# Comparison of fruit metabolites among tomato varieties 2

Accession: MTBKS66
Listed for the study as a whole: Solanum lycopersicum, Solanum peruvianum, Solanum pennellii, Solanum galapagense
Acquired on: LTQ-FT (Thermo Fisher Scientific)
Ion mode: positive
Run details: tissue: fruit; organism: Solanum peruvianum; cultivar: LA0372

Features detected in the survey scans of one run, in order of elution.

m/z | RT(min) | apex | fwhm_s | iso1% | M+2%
378.020 | 42.26 | 3.3e3 | 19 | - | -
541.616 | 42.33 | 1.2e4 | 30 | - | -
409.383 | 42.33 | 6.1e3 | 26 | - | -
812.423 | 42.36 | 1.1e4 | 53 | - | -
1119.688 | 42.36 | 6.5e3 | 19 | - | -
381.036 | 42.39 | 1.9e4 | 15 | - | -
810.435 | 42.39 | 9.2e3 | 31 | - | -
541.282 | 42.42 | 3.9e4 | 108 | - | -
382.030 | 42.42 | 1.3e4 | 38 | - | -
818.916 | 42.42 | 1.2e4 | 55 | - | -
744.538 | 42.42 | 5.7e3 | 25 | - | -
811.919 | 42.45 | 3.5e4 | 548 | - | -
540.956 | 42.45 | 7.3e3 | 15 | - | -
1124.645 | 42.49 | 8.8e3 | 77 | - | -
540.604 | 42.52 | 1.7e4 | 15 | - | -
610.296 | 42.55 | 9.0e3 | 24 | - | -
717.422 | 42.58 | 1.3e4 | 8 | - | -
345.282 | 42.58 | 1.0e4 | 72 | - | -
810.899 | 42.61 | 2.1e4 | 57 | - | -
541.616 | 42.61 | 1.0e4 | 26 | - | -
730.523 | 42.64 | 1.4e4 | 10 | - | -
470.358 | 42.64 | 1.3e4 | 47 | - | -
1253.535 | 42.64 | 1.2e4 | 53 | - | -
376.022 | 42.64 | 5.2e3 | 11 | - | -
609.291 | 42.71 | 3.3e4 | 80 | - | -
540.621 | 42.71 | 7.7e3 | 24 | - | -
609.241 | 42.74 | 7.5e3 | 33 | - | -
235.194 | 42.77 | 4.0e3 | 16 | - | -
239.212 | 42.80 | 1.2e4 | 52 | - | -
726.360 | 42.80 | 7.6e3 | 29 | - | -
730.557 | 42.80 | 6.3e3 | 22 | - | -
746.560 | 42.85 | 7.0e3 | 12 | - | -
540.939 | 42.88 | 1.8e4 | 73 | - | -
382.029 | 42.88 | 1.5e4 | 19 | - | -
541.617 | 42.88 | 1.2e4 | 17 | - | -
744.538 | 42.88 | 8.9e3 | 17 | - | -
811.901 | 42.91 | 5.9e3 | 20 | - | -
730.506 | 42.91 | 4.9e3 | 19 | - | -
496.333 | 42.94 | 3.7e4 | 18 | 24 | -
266.233 | 42.94 | 2.5e4 | 23 | - | -
